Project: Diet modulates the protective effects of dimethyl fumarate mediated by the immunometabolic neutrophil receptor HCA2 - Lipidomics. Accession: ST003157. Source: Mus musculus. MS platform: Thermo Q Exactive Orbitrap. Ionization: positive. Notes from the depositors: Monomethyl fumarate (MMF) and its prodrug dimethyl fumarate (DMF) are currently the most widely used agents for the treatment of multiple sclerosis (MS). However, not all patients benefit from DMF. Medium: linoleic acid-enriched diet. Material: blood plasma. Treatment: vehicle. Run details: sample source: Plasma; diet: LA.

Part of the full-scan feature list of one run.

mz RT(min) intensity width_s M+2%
771.572 10.59 2.4e6 14 -
760.371 10.59 2.2e6 23 -
2304.234 10.66 1.0e7 14 83
1926.460 10.66 7.9e6 11 -
1558.177 10.66 6.7e6 23 -
1923.942 10.66 5.4e6 19 -
1935.442 10.66 5.2e6 11 -
2314.723 10.66 3.7e6 14 -
2353.748 10.71 8.0e6 25 -
786.660 10.71 7.4e6 21 -
1961.958 10.71 7.3e6 19 -
783.637 10.71 7.0e6 14 -
1948.948 10.71 5.7e6 26 -
1950.464 10.71 3.8e6 12 -
1562.134 10.71 2.8e6 26 -
825.621 10.71 2.6e6 24 -
1560.181 10.71 1.9e6 25 -
2391.759 10.78 8.6e6 13 71
1988.977 10.78 8.4e6 13 -
2368.771 10.78 6.4e6 10 -
2356.771 10.78 6.3e6 14 -
2392.273 10.78 5.3e6 13 -
2379.249 10.78 4.3e6 10 -
1578.143 10.78 3.1e6 13 -
1985.963 10.78 2.4e6 13 -
768.550 10.78 2.3e6 13 -
820.585 10.78 1.7e6 16 -
603.535 10.84 1.0e7 16 -
2404.770 10.84 9.8e6 16 -
2416.771 10.84 9.5e6 12 73
792.556 10.84 9.1e6 13 -
757.624 10.84 8.4e6 16 -
2406.280 10.84 8.3e6 16 -
2000.478 10.84 8.1e6 16 -
1999.974 10.84 7.5e6 13 -
2013.992 10.84 7.3e6 12 -
2432.782 10.84 6.4e6 12 -
1603.149 10.84 6.2e6 9 -
1612.148 10.84 5.4e6 12 -
2002.494 10.84 3.9e6 12 -
2420.278 10.84 3.7e6 12 -
821.590 10.84 3.7e6 12 -
1480.886 10.84 3.1e6 13 -
2002.995 10.84 2.8e6 12 -
1614.164 10.84 2.7e6 12 -
1215.390 10.84 2.5e6 12 -
732.589 10.84 1.9e6 12 -
820.619 10.88 1.1e7 19 -
2427.762 10.88 1.1e7 12 -
810.703 10.88 1.0e7 16 -
2013.490 10.88 9.9e6 12 32
2428.263 10.88 9.3e6 12 -
2454.774 10.88 7.3e6 12 -
2416.262 10.88 7.1e6 12 94
2440.269 10.88 6.9e6 12 -
2452.264 10.88 6.8e6 12 -
2451.764 10.88 6.8e6 12 -
2047.468 10.88 6.2e6 12 -
2035.471 10.88 6.1e6 12 -
1606.177 10.88 3.9e6 12 -
1592.160 10.93 8.2e6 19 -
1631.179 10.93 7.8e6 12 -
1607.682 10.93 6.8e6 15 -
1226.385 10.93 5.3e6 12 -
1619.684 10.93 4.9e6 15 -
2049.473 10.93 4.5e6 9 -
2022.463 10.93 4.1e6 12 -
2010.466 10.93 3.3e6 12 -
862.629 10.93 3.2e6 16 -
1617.670 10.93 2.9e6 12 -
1997.463 10.93 1.5e6 16 -
796.619 10.99 1.2e7 15 -
748.588 10.99 3.7e6 18 -
848.618 10.99 3.4e6 15 -
1636.165 10.99 2.1e6 18 -
1549.191 11.04 1.2e7 17 -
1990.480 11.04 5.7e6 31 -
1697.152 11.04 4.4e6 16 -
2421.753 11.04 1.8e6 38 -
2460.761 11.09 9.7e6 14 79
1504.126 11.09 8.8e6 16 -
718.535 11.09 8.4e6 20 -
1572.023 11.09 6.8e6 13 -
787.484 11.09 5.9e6 16 -
1572.366 11.09 5.0e6 16 -
393.043 11.09 4.3e6 16 -
393.293 11.09 4.3e6 16 -
2410.271 11.09 4.1e6 25 -
2027.969 11.09 2.1e6 23 -
2017.966 11.09 2.1e6 23 -
269.989 11.09 9.5e5 16 -
2369.271 11.16 1.1e7 16 -
1571.980 11.16 1.0e7 16 -
1964.993 11.16 8.0e6 16 -
1572.408 11.16 7.4e6 16 -
1599.646 11.16 5.2e6 13 -
577.517 11.16 5.1e6 20 -
2764.086 11.16 4.0e6 13 -
2754.073 11.16 2.7e6 13 -
269.918 11.16 2.0e6 23 -
